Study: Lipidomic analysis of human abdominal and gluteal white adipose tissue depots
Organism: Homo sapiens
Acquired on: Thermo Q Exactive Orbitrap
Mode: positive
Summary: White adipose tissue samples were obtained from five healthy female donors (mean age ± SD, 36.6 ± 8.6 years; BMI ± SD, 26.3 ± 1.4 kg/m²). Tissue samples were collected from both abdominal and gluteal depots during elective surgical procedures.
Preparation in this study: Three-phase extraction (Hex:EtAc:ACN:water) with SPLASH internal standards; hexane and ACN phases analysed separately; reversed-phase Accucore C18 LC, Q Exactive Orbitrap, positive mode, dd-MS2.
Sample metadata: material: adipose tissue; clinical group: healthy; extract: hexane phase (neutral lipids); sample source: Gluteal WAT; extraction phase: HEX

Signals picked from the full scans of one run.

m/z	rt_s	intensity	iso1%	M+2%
829.723	1421	1.6e5	-	-
764.641	1421	1.3e5	-	-
773.276	1421	1.3e5	-	-
942.885	1423	1.2e6	61	-
893.796	1423	9.9e5	63	-
977.852	1423	7.1e5	-	-
921.825	1423	3.5e5	-	-
968.899	1423	2.8e5	59	-
1133.966	1423	2.6e5	69	-
967.890	1423	2.5e5	-	-
336.311	1423	1.6e5	-	-
822.791	1423	1.5e5	-	-
998.911	1426	7.0e5	78	-
845.743	1426	2.2e5	-	-
768.708	1426	1.8e5	-	-
626.536	1426	1.7e5	-	-
285.243	1426	1.5e5	-	-
685.493	1426	1.4e5	-	-
978.906	1429	8.0e5	77	-
512.417	1429	3.6e5	-	-
907.049	1429	3.2e5	-	-
1037.752	1429	2.7e5	-	-
911.728	1429	2.7e5	-	-
1183.756	1429	2.7e5	-	-
291.253	1429	2.4e5	-	-
442.370	1429	1.5e5	-	-
888.765	1429	1.2e5	-	-
969.764	1431	1.1e6	58	37
1047.780	1431	9.3e5	71	29
996.780	1431	7.3e5	70	-
792.708	1431	3.9e5	44	-
937.891	1431	3.4e5	-	-
1105.736	1431	3.3e5	74	-
1064.769	1431	2.6e5	-	-
835.759	1431	1.9e5	-	-
350.327	1431	1.8e5	-	-
252.189	1431	1.7e5	-	-
760.221	1431	1.6e5	-	-
268.212	1431	1.6e5	-	-
906.997	1434	7.1e5	66	-
1115.769	1434	6.3e5	83	-
911.710	1434	3.5e5	-	-
281.248	1434	2.5e5	-	-
536.166	1434	1.4e5	-	-
380.338	1437	2.6e5	-	-
911.899	1437	2.2e5	-	-
565.568	1437	2.0e5	-	-
838.783	1437	1.7e5	-	-
964.917	1437	1.6e5	-	-
651.336	1437	1.3e5	-	-
867.779	1439	9.1e5	66	-
488.396	1439	5.6e5	-	-
393.290	1439	2.7e5	-	-
308.280	1439	1.5e5	-	-
612.184	1439	1.4e5	-	-
810.753	1439	1.4e5	-	-
628.500	1439	1.2e5	-	-
284.961	1442	1.4e5	-	-
263.237	1442	1.3e5	-	-
1036.928	1442	1.3e5	-	-
509.389	1442	1.1e5	-	-
591.572	1445	8.9e5	44	-
924.805	1445	4.8e5	-	-
873.828	1445	3.9e5	72	-
967.809	1445	3.8e5	70	-
1143.027	1445	1.5e5	-	-
571.462	1445	1.3e5	-	-
923.803	1447	5.1e5	-	-
880.906	1447	4.6e5	60	-
1008.845	1447	3.8e5	46	-
265.180	1447	1.4e5	-	-
579.536	1450	1.3e6	49	-
977.851	1450	6.9e5	60	-
954.781	1450	5.7e5	-	-
1017.882	1450	3.5e5	82	-
952.889	1450	2.6e5	-	-
1021.764	1450	2.5e5	-	-
943.747	1450	2.3e5	73	-
1042.000	1450	1.6e5	-	-
592.542	1450	9.6e4	-	-
836.808	1453	9.2e5	49	-
891.821	1453	2.6e5	-	-
904.760	1453	2.0e5	-	-
536.166	1453	1.0e5	-	-
883.768	1455	6.4e5	-	-
847.813	1455	5.6e5	54	-
915.779	1455	3.7e5	55	-
841.763	1455	3.4e5	60	-
651.867	1455	1.8e5	-	-
288.922	1455	1.4e5	-	-
869.706	1455	1.2e5	-	-
942.886	1458	9.9e5	63	-
565.554	1458	6.0e5	43	-
1183.059	1458	3.8e5	83	34
968.902	1458	3.7e5	80	-
947.841	1458	3.3e5	66	-
1188.015	1458	1.4e5	96	-
993.811	1458	1.4e5	-	-
1067.012	1458	1.3e5	-	-
941.795	1461	8.6e5	57	24
1135.980	1461	2.1e5	-	-
829.726	1461	1.9e5	-	-
973.855	1461	1.5e5	-	-
897.788	1463	1.1e6	-	-
1131.025	1463	3.7e5	78	32
895.714	1463	1.8e5	-	-
878.855	1466	3.8e5	65	-
897.731	1466	3.2e5	51	-
923.746	1466	1.6e5	-	-
855.741	1469	6.7e5	54	-
827.711	1469	3.3e5	-	-
283.264	1469	3.1e5	-	-
343.132	1469	2.2e5	-	-
1033.837	1471	7.2e5	58	-
1157.042	1471	6.9e5	75	33
371.163	1471	3.3e5	-	-
904.870	1471	3.1e5	64	-
1161.998	1471	3.0e5	94	-
864.801	1471	3.0e5	-	-
661.613	1471	3.0e5	-	-
1032.952	1471	2.2e5	-	-
365.106	1471	1.6e5	-	-
861.775	1471	1.4e5	-	-
772.544	1471	1.4e5	-	-
493.123	1471	1.3e5	-	-
571.462	1471	1.2e5	-	-
702.537	1471	1.1e5	-	-
859.753	1474	1.9e5	-	-
269.248	1474	1.4e5	-	-
1016.956	1474	1.3e5	-	-
431.918	1474	1.3e5	-	-
772.275	1474	1.2e5	-	-
949.855	1477	8.7e5	73	-
970.915	1477	7.6e5	68	-
1007.833	1477	7.5e5	67	33
1005.882	1477	4.0e5	60	-
680.482	1477	3.4e5	-	-
921.826	1479	4.4e5	56	-
975.869	1479	3.0e5	-	-
897.854	1479	1.8e5	-	-
357.147	1482	4.5e5	-	-
903.745	1482	2.1e5	-	-
852.840	1482	2.1e5	-	-
489.399	1482	1.7e5	-	-
1018.885	1482	1.5e5	-	-
702.864	1485	2.8e5	-	-
997.798	1485	1.9e5	-	-
633.582	1488	2.1e5	-	-
1024.816	1488	1.7e5	-	-
385.179	1488	1.5e5	-	-
1006.940	1488	1.5e5	-	-
388.255	1488	1.1e5	-	-
605.552	1490	2.2e5	-	-
770.851	1490	1.5e5	-	-
626.845	1490	1.5e5	-	-
288.253	1490	1.2e5	-	-
799.680	1490	1.1e5	-	-
890.855	1493	7.5e5	70	-
1038.940	1493	1.5e5	-	-
865.805	1493	1.5e5	-	-
383.205	1496	1.4e6	21	-
436.343	1496	5.4e5	32	-
895.811	1496	5.2e5	57	-
851.713	1496	3.5e5	55	-
709.826	1496	1.3e5	-	-
995.841	1499	2.8e5	76	-
1019.899	1501	8.6e5	69	27
1069.028	1501	2.4e5	84	-
1185.076	1501	1.5e5	82	-
1040.958	1501	1.3e5	-	-
869.699	1501	1.0e5	-	-
1091.009	1504	1.5e5	-	-
267.232	1504	9.1e4	-	-
446.888	1504	9.0e4	-	-
801.695	1507	9.8e4	-	-
929.794	1510	1.1e6	69	25
970.917	1510	4.3e5	72	-
607.567	1510	2.9e5	-	-
975.871	1510	2.5e5	-	-
828.811	1510	1.1e5	-	-
582.510	1510	1.0e5	-	-
300.202	1510	1.0e5	-	-
922.880	1512	1.1e6	60	20
927.835	1512	3.9e5	-	-
1159.058	1512	3.0e5	79	-
969.825	1512	2.3e5	60	-
1043.012	1512	2.1e5	90	-
1164.013	1512	1.6e5	-	-
439.151	1512	1.4e5	-	-
719.855	1512	1.1e5	-	-
537.396	1515	1.2e5	-	-
877.728	1518	3.1e5	-	-
920.862	1521	3.5e5	65	-
425.135	1521	1.8e5	-	-
925.814	1521	1.4e5	-	-
736.610	1521	1.1e5	-	-
665.461	1521	1.0e5	-	-
1061.869	1523	2.1e5	-	-
314.278	1523	8.0e4	-	-
1019.898	1526	9.4e5	71	26
